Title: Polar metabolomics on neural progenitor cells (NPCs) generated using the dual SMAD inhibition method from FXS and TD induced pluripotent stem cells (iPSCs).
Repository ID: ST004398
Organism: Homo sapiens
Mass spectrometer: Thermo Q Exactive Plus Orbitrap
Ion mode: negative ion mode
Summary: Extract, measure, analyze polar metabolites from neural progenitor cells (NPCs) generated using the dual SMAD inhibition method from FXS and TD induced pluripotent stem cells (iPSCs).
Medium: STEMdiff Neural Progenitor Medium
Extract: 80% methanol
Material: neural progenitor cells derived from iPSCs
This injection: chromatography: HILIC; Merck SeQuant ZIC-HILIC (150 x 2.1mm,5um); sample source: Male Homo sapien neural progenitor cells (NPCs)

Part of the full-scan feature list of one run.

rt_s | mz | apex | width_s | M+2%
332 | 155.035 | 6.3e5 | 4 | -
332 | 142.040 | 6.2e5 | 11 | -
332 | 76.987 | 6.1e5 | 8 | -
332 | 193.072 | 6.1e5 | 21 | -
332 | 151.050 | 6.1e5 | 51 | -
332 | 176.046 | 6.0e5 | 11 | -
332 | 185.046 | 5.9e5 | 6 | -
332 | 158.035 | 5.7e5 | 23 | -
332 | 97.003 | 5.5e5 | 6 | -
332 | 89.013 | 5.4e5 | 14 | -
332 | 94.040 | 5.4e5 | 4 | -
332 | 269.081 | 4.9e5 | 4 | -
332 | 230.104 | 4.8e5 | 7 | -
332 | 123.030 | 4.7e5 | 11 | -
332 | 251.071 | 4.7e5 | 10 | -
332 | 165.041 | 4.6e5 | 6 | -
332 | 84.019 | 4.5e5 | 8 | -
332 | 227.104 | 4.4e5 | 4 | -
332 | 79.029 | 4.4e5 | 10 | -
332 | 241.084 | 4.3e5 | 3 | -
332 | 230.068 | 3.8e5 | 4 | -
332 | 132.039 | 3.8e5 | 8 | -
332 | 229.084 | 3.8e5 | 4 | -
332 | 187.073 | 3.8e5 | 10 | -
332 | 119.035 | 3.3e5 | 10 | -
332 | 193.065 | 3.1e5 | 14 | -
332 | 236.079 | 2.9e5 | 10 | -
332 | 252.100 | 2.9e5 | 7 | -
332 | 121.003 | 2.9e5 | 4 | -
332 | 85.003 | 2.4e5 | 7 | -
332 | 182.056 | 2.4e5 | 15 | -
332 | 238.107 | 2.2e5 | 8 | -
332 | 226.110 | 2.2e5 | 14 | -
332 | 238.074 | 2.1e5 | 4 | -
332 | 160.070 | 2.0e5 | 6 | -
332 | 212.075 | 2.0e5 | 16 | -
332 | 178.073 | 2.0e5 | 21 | -
332 | 129.031 | 1.9e5 | 6 | -
332 | 259.094 | 1.8e5 | 4 | -
332 | 278.116 | 1.7e5 | 7 | -
332 | 242.068 | 1.6e5 | 7 | -
332 | 362.150 | 1.5e5 | 4 | -
332 | 457.189 | 1.3e5 | 8 | -
332 | 237.129 | 9.8e5 | 11 | -
332 | 237.057 | 8.0e5 | 6 | -
333 | 299.092 | 6.6e5 | 13 | -
333 | 235.328 | 4.3e5 | 7 | -
333 | 277.071 | 1.7e5 | 23 | -
333 | 238.875 | 4.2e5 | 11 | -
334 | 79.953 | 4.0e5 | 14 | -
334 | 122.032 | 2.0e5 | 27 | -
335 | 253.086 | 4.9e5 | 5 | -
335 | 473.175 | 3.9e5 | 8 | -
336 | 80.964 | 3.9e5 | 4 | -
336 | 73.015 | 2.2e5 | 7 | -
336 | 81.950 | 1.7e5 | 7 | -
336 | 155.045 | 1.7e5 | 7 | -
336 | 475.225 | 3.0e5 | 13 | -
337 | 188.057 | 1.0e6 | 6 | -
337 | 147.030 | 7.0e5 | 4 | -
337 | 228.089 | 6.7e5 | 3 | -
337 | 117.019 | 6.5e5 | 6 | -
337 | 243.099 | 6.1e5 | 3 | -
337 | 196.062 | 6.0e5 | 6 | -
337 | 193.073 | 5.8e5 | 4 | -
337 | 211.073 | 5.1e5 | 6 | -
337 | 199.073 | 5.1e5 | 6 | -
337 | 169.051 | 5.1e5 | 4 | -
337 | 232.084 | 4.7e5 | 4 | -
337 | 155.035 | 4.2e5 | 4 | -
337 | 189.041 | 4.0e5 | 4 | -
337 | 224.094 | 3.9e5 | 11 | -
337 | 223.073 | 3.8e5 | 4 | -
337 | 115.029 | 3.8e5 | 4 | -
337 | 255.100 | 3.8e5 | 14 | -
337 | 128.037 | 3.7e5 | 6 | -
337 | 199.062 | 3.3e5 | 4 | -
337 | 172.070 | 3.3e5 | 6 | -
337 | 117.045 | 3.2e5 | 4 | -
337 | 153.029 | 3.1e5 | 4 | -
337 | 244.083 | 3.1e5 | 4 | -
337 | 176.046 | 3.0e5 | 6 | -
337 | 282.111 | 2.7e5 | 4 | -
337 | 269.116 | 2.6e5 | 11 | -
337 | 201.089 | 2.6e5 | 4 | -
337 | 134.046 | 2.5e5 | 31 | -
337 | 246.099 | 2.4e5 | 15 | -
337 | 227.068 | 2.2e5 | 11 | -
337 | 141.029 | 1.7e5 | 6 | -
337 | 238.877 | 3.3e5 | 11 | -
337 | 491.186 | 1.5e5 | 6 | -
339 | 236.972 | 5.5e5 | 11 | -
339 | 235.325 | 3.5e5 | 11 | -
339 | 237.068 | 4.1e5 | 8 | -
339 | 249.150 | 1.2e5 | 53 | -
340 | 182.963 | 1.8e5 | 21 | -
340 | 185.111 | 1.7e5 | 85 | -
340 | 89.026 | 1.5e5 | 11 | -
340 | 143.070 | 1.2e5 | 20 | -
340 | 185.154 | 1.2e5 | 6 | -
341 | 103.998 | 1.7e5 | 11 | -
341 | 115.002 | 1.3e5 | 8 | -
342 | 237.134 | 1.3e5 | 7 | -
343 | 189.003 | 2.5e5 | 14 | -
343 | 411.108 | 1.8e5 | 10 | -
344 | 148.043 | 1.0e6 | 14 | -
344 | 212.075 | 1.9e5 | 34 | -
344 | 126.904 | 1.8e5 | 7 | -
344 | 427.103 | 8.1e5 | 18 | -
344 | 425.172 | 3.6e5 | 9 | -
344 | 335.069 | 2.2e5 | 11 | -
346 | 203.082 | 8.5e5 | 17 | -
346 | 117.019 | 4.1e5 | 6 | -
346 | 448.179 | 3.1e5 | 36 | -
346 | 411.156 | 2.0e5 | 8 | -
346 | 757.254 | 2.0e5 | 13 | -
346 | 382.129 | 1.5e5 | 7 | -
346 | 513.147 | 4.1e5 | 17 | -
347 | 735.269 | 1.8e5 | 11 | -
347 | 419.043 | 5.2e5 | 8 | 11
347 | 418.046 | 1.5e5 | 9 | -
348 | 192.033 | 2.0e5 | 14 | -
348 | 430.121 | 1.8e5 | 10 | -
349 | 679.124 | 1.4e5 | 10 | -
350 | 144.029 | 1.0e6 | 11 | -
350 | 187.072 | 4.7e5 | 13 | -
350 | 384.145 | 3.4e5 | 10 | -
350 | 103.039 | 1.7e5 | 38 | -
350 | 336.057 | 1.3e5 | 7 | -
350 | 437.053 | 2.2e5 | 13 | -
350 | 519.155 | 1.9e5 | 14 | -
350 | 515.031 | 1.4e5 | 13 | -
351 | 184.062 | 1.1e6 | 19 | -
351 | 210.078 | 1.0e6 | 19 | -
351 | 135.055 | 8.5e5 | 56 | -
351 | 108.038 | 8.5e5 | 19 | -
351 | 126.018 | 6.8e5 | 16 | -
351 | 115.014 | 6.4e5 | 14 | -
351 | 135.019 | 5.5e5 | 14 | -
351 | 104.024 | 5.1e5 | 6 | -
351 | 199.073 | 5.0e5 | 17 | -
351 | 226.073 | 4.8e5 | 16 | -
351 | 182.046 | 3.8e5 | 9 | -
351 | 218.068 | 3.8e5 | 19 | -
351 | 219.088 | 3.6e5 | 19 | -
351 | 100.003 | 3.4e5 | 26 | -
351 | 144.019 | 3.1e5 | 13 | -
351 | 164.065 | 2.9e5 | 14 | -
351 | 108.032 | 2.9e5 | 14 | -
351 | 220.084 | 2.6e5 | 6 | -
351 | 119.034 | 2.6e5 | 10 | -
351 | 215.068 | 2.5e5 | 14 | -
351 | 164.057 | 2.5e5 | 6 | -
351 | 215.057 | 2.4e5 | 13 | -
351 | 214.109 | 2.3e5 | 13 | -
351 | 153.066 | 2.3e5 | 4 | -
351 | 92.013 | 2.3e5 | 14 | -
351 | 441.166 | 2.2e5 | 13 | -
351 | 156.041 | 2.2e5 | 4 | -
351 | 176.001 | 2.2e5 | 11 | -
351 | 192.088 | 2.1e5 | 6 | -
351 | 139.061 | 1.9e5 | 11 | -
351 | 163.069 | 1.6e5 | 13 | -
351 | 93.027 | 1.6e5 | 6 | -
351 | 131.060 | 1.5e5 | 6 | -
351 | 199.081 | 1.4e5 | 7 | -
351 | 224.057 | 1.3e5 | 11 | -
351 | 283.095 | 1.3e5 | 17 | -
351 | 173.065 | 1.3e5 | 6 | -
351 | 173.056 | 1.2e5 | 7 | -
351 | 178.081 | 1.2e5 | 9 | -
351 | 188.065 | 1.2e5 | 6 | -
351 | 489.035 | 4.4e5 | 30 | -
353 | 112.984 | 2.3e5 | 63 | -
354 | 84.044 | 4.3e5 | 16 | -
354 | 275.048 | 1.7e5 | 44 | -
354 | 135.970 | 1.7e5 | 78 | -
354 | 113.023 | 1.4e5 | 16 | -
354 | 293.100 | 1.2e5 | 7 | -
356 | 338.073 | 5.0e5 | 15 | -
356 | 104.034 | 3.4e5 | 16 | -
356 | 299.066 | 3.2e5 | 29 | -
356 | 124.047 | 1.9e5 | 37 | -
356 | 122.054 | 1.4e5 | 20 | -
357 | 124.990 | 9.2e5 | 14 | -
357 | 406.127 | 5.0e5 | 11 | -
357 | 320.011 | 3.5e5 | 13 | -
357 | 315.081 | 1.9e5 | 9 | -
357 | 320.063 | 1.4e5 | 15 | -
358 | 117.020 | 8.4e5 | 9 | -
358 | 132.039 | 2.8e5 | 7 | -
358 | 168.027 | 2.7e5 | 13 | -
358 | 153.066 | 2.0e5 | 7 | -
358 | 365.038 | 1.5e5 | 33 | -
358 | 281.116 | 1.4e5 | 16 | -
358 | 215.105 | 1.4e5 | 17 | -
358 | 192.041 | 1.4e5 | 10 | -
358 | 204.052 | 1.4e5 | 13 | -
358 | 119.048 | 1.2e5 | 14 | -
359 | 258.100 | 1.8e5 | 13 | -
